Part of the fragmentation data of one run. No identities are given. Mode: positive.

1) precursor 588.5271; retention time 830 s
weak [0-15%]: m/z 135.0015, 179.0913, 190.0898, 256.2264, 284.2897, 317.0044, 324.8981, 354.8974, 372.9721, 421.1534, 585.4808, 586.0444
strong [15-100%]: m/z 150.1290, 588.5327

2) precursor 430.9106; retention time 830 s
weak [0-15%]: m/z 151.1316, 158.9657, 193.0621, 229.0010, 269.1114, 292.9714, 295.9460, 362.9093, 363.8387, 366.9697, 400.1909, 428.3024, 429.3163
strong [15-100%]: m/z 226.9518

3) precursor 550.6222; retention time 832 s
weak [0-15%]: m/z 123.1158, 134.9984, 150.1278, 171.0654, 227.1437, 227.9573, 245.1136, 256.2647, 277.1963, 298.3029, 298.3480, 299.3550, 413.8502
strong [15-100%]: m/z 550.6292

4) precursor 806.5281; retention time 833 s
weak [0-15%]: m/z 107.9733, 135.0007, 217.1010, 226.9525, 270.9756, 331.2355, 365.1422, 384.8614, 601.9149, 740.5593, 760.5285, 802.9073
strong [15-100%]: m/z 738.5520, 739.5482

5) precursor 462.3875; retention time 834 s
weak [0-15%]: m/z 159.9697, 171.0679, 176.1339, 225.0905
strong [15-100%]: m/z 134.9983, 153.1223, 158.9676, 226.9523, 231.0263, 243.9402, 416.7582, 460.3061, 460.6895, 462.3899

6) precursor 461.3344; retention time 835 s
weak [0-15%]: m/z 133.1040, 135.0050, 200.9538, 240.1222, 243.9429, 252.1138, 280.1506, 295.1721, 409.2022, 418.2764, 459.4806
strong [15-100%]: m/z 459.3195, 459.4132, 461.3371

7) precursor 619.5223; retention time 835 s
strong [15-100%]: m/z 173.0760, 256.2769, 269.9702, 270.9841, 413.9702, 455.9945, 476.0031, 477.9876, 540.0055, 558.0270, 617.4026, 617.4424, 617.5989, 619.5229

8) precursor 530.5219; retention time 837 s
weak [0-15%]: m/z 134.9996, 164.1446, 217.1062, 226.9541, 255.9366, 263.1080, 450.2870, 461.3510, 464.9058, 485.3413, 525.8912, 528.4154, 528.5449
strong [15-100%]: m/z 530.5263

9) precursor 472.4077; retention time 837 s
weak [0-15%]: m/z 117.0745, 135.0059, 200.9537, 216.9215, 226.9500, 265.9629, 270.9783, 367.2015, 415.3485, 431.3185, 432.3300, 469.3855
strong [15-100%]: m/z 470.3932, 472.4111

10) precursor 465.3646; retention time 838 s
weak [0-15%]: m/z 135.0005, 200.9472, 226.9496, 242.2891, 258.9059, 326.8881, 378.2288, 396.9205, 399.2832, 462.3822
strong [15-100%]: m/z 402.3153, 462.3370, 463.3553, 465.3678

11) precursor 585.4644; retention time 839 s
weak [0-15%]: m/z 135.0018, 150.1250, 352.8939, 367.2896, 379.9031, 446.9360, 449.9113, 453.2948, 499.4246, 539.2151, 582.6209, 583.5156
strong [15-100%]: m/z 583.4150, 585.4686

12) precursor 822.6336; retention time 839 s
weak [0-15%]: m/z 134.9982, 136.1104, 171.1171, 173.0779, 215.0819, 233.1758, 242.9215, 265.9567, 512.3201, 628.6193, 657.4597, 683.9770
strong [15-100%]: m/z 646.6099, 822.6364

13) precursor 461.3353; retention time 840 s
strong [15-100%]: m/z 190.9632, 200.9473, 216.9247, 224.9351, 226.9504, 242.9122, 265.9633, 266.1451, 287.1615, 326.8738, 353.2642, 418.9585, 459.3275, 461.3372

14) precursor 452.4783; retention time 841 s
weak [0-15%]: m/z 128.1434, 135.0082, 200.2018, 242.2459, 256.2569, 257.2595, 316.8589, 381.2968, 412.3249, 416.2460, 450.3488, 450.7479
strong [15-100%]: m/z 228.2305, 452.4831

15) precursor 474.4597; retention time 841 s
weak [0-15%]: m/z 109.0970, 121.0180, 139.0941, 184.9742, 221.1575, 431.3266, 434.9633, 436.9704, 472.4902
strong [15-100%]: m/z 135.0009, 200.9527, 270.9789, 472.4132, 474.4656

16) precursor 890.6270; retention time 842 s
weak [0-15%]: m/z 125.1223, 218.1019, 309.9897, 447.9102
strong [15-100%]: m/z 226.9494, 294.9378, 317.2113, 632.3427, 822.6415, 823.6360, 824.6446, 844.6238, 887.5643, 888.5764

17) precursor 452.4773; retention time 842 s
weak [0-15%]: m/z 135.0030, 135.1164, 155.1783, 163.1394, 200.2006, 211.2323, 216.9192, 270.9789, 298.3151, 318.1678, 352.3563, 433.4071
strong [15-100%]: m/z 228.2276, 452.4798

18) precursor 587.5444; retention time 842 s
weak [0-15%]: m/z 108.9620, 136.1130, 244.9734, 249.9198, 257.1512, 339.1823, 380.9553, 409.9000, 546.3844, 549.0486, 585.3992
strong [15-100%]: m/z 135.1048, 585.4695, 587.5460

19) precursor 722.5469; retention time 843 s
weak [0-15%]: m/z 226.9607, 287.2563, 336.9209, 415.3617, 447.9218, 481.9593, 537.8582, 657.4404, 685.4410, 686.4492
strong [15-100%]: m/z 193.1534, 577.5288, 720.5186, 722.5441

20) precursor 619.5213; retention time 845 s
strong [15-100%]: m/z 207.9877, 311.9256, 336.9205, 390.9640, 393.9678, 475.9873, 477.0045, 519.9983, 540.0001, 616.5640, 617.4507, 617.5068, 617.5791, 619.5203

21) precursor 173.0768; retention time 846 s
weak [0-15%]: m/z 106.0666, 134.0748, 135.1046, 145.0743, 146.0780, 157.0801, 158.9693, 159.0893, 160.1006
strong [15-100%]: m/z 173.0781

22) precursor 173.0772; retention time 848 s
weak [0-15%]: m/z 106.0482, 126.0434, 135.1026, 156.0801, 157.0880, 158.0974, 159.0892, 160.1034, 161.1120
strong [15-100%]: m/z 173.0776

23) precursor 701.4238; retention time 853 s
weak [0-15%]: m/z 142.9391, 150.1303, 152.1313, 173.0832, 232.9996, 335.2238, 430.9107, 466.3708, 504.8074, 563.5296, 565.3076, 699.7441
strong [15-100%]: m/z 226.9469, 701.4290

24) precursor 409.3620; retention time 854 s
weak [0-15%]: m/z 107.0878, 107.9640, 135.0005, 136.0084, 271.9854, 273.1880, 279.2243, 286.2720, 301.2799, 368.3510, 393.3485, 394.4149, 407.1844
strong [15-100%]: m/z 409.3652

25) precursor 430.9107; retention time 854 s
weak [0-15%]: m/z 165.0821, 166.0937, 177.0860, 190.0952, 205.1274, 227.9555, 386.9096, 429.2411, 429.3590
strong [15-100%]: m/z 158.9637, 226.9507, 228.9648, 429.3323, 429.3385

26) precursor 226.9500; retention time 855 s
strong [15-100%]: m/z 90.9792, 110.1054, 154.0645, 158.9628, 166.1655, 167.1830, 168.1545, 183.0870, 184.1685, 184.2058, 185.2071, 208.1657, 211.1280, 212.1362

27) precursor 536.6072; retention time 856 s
weak [0-15%]: m/z 129.9794, 134.9994, 200.9474, 226.9499, 268.2989, 281.2566, 285.3265, 315.0156, 333.9555, 370.2403, 371.1638
strong [15-100%]: m/z 265.9676, 492.5484, 536.6119

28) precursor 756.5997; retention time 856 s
weak [0-15%]: m/z 150.1289, 216.9219, 245.0386, 464.3404, 619.5112, 620.5361, 689.6262, 710.3784, 752.5397
strong [15-100%]: m/z 688.6163, 711.3758, 712.3833, 713.3879, 714.4096

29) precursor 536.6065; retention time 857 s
weak [0-15%]: m/z 129.9815, 155.0045, 200.9528, 217.1064, 265.9556, 284.2843, 306.3093, 493.5709, 495.5359, 497.2786, 520.5447, 533.3606
strong [15-100%]: m/z 226.9546, 536.6140

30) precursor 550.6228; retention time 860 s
weak [0-15%]: m/z 173.0755, 256.2646, 283.3098, 285.9253, 292.2632, 298.3463, 331.2243, 508.5417, 513.7094, 531.5118, 548.4172, 548.5737, 548.6174
strong [15-100%]: m/z 550.6257

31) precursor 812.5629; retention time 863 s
weak [0-15%]: m/z 135.0046, 135.1035, 173.1178, 184.0740, 226.9517, 265.9616, 605.8973, 626.4081, 809.6332
strong [15-100%]: m/z 150.1284, 151.1313, 200.9500, 270.9788, 430.9189

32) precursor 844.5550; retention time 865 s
weak [0-15%]: m/z 135.1099, 149.1274, 184.8962, 217.1159, 227.9569, 233.0003, 568.8909, 600.4860, 709.8324, 775.5300
strong [15-100%]: m/z 150.1278, 151.1297, 226.9492, 844.5428

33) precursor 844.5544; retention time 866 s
weak [0-15%]: m/z 135.0979, 137.1086, 151.1346, 277.2163, 327.0471, 370.9189, 486.2157, 492.0698, 541.9000, 734.5024
strong [15-100%]: m/z 150.1264, 158.9696, 379.9229, 774.5247

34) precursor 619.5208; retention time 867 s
strong [15-100%]: m/z 150.1293, 164.9605, 287.9565, 380.9399, 456.9857, 476.0010, 477.9879, 478.9756, 480.8401, 515.9045, 616.5065, 616.5931, 617.4355, 617.5547

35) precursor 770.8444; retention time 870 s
strong [15-100%]: m/z 150.1270, 151.1309, 158.9634, 164.0041, 184.8907, 226.9508, 308.2956, 430.9115, 498.8854, 498.9266, 634.8804, 658.5795, 768.5550, 768.6751

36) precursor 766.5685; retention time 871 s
weak [0-15%]: m/z 146.9878, 186.0763, 208.1298, 239.2305, 747.8740
strong [15-100%]: m/z 158.9645, 164.0079, 226.9503, 257.1364, 270.9703, 362.9180, 498.8933, 634.8547, 766.5696

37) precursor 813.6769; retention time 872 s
weak [0-15%]: m/z 164.9199, 200.9487, 268.9430, 409.2686, 472.9185, 748.5131, 749.5119, 810.5726, 811.5377, 811.6619
strong [15-100%]: m/z 150.1276, 184.0711, 226.9481, 813.6789

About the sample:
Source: Fusobacterium periodonticum
Mass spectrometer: maXis
Sample: material: biofilm extract
Dataset: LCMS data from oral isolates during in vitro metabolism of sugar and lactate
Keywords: oral bacteria
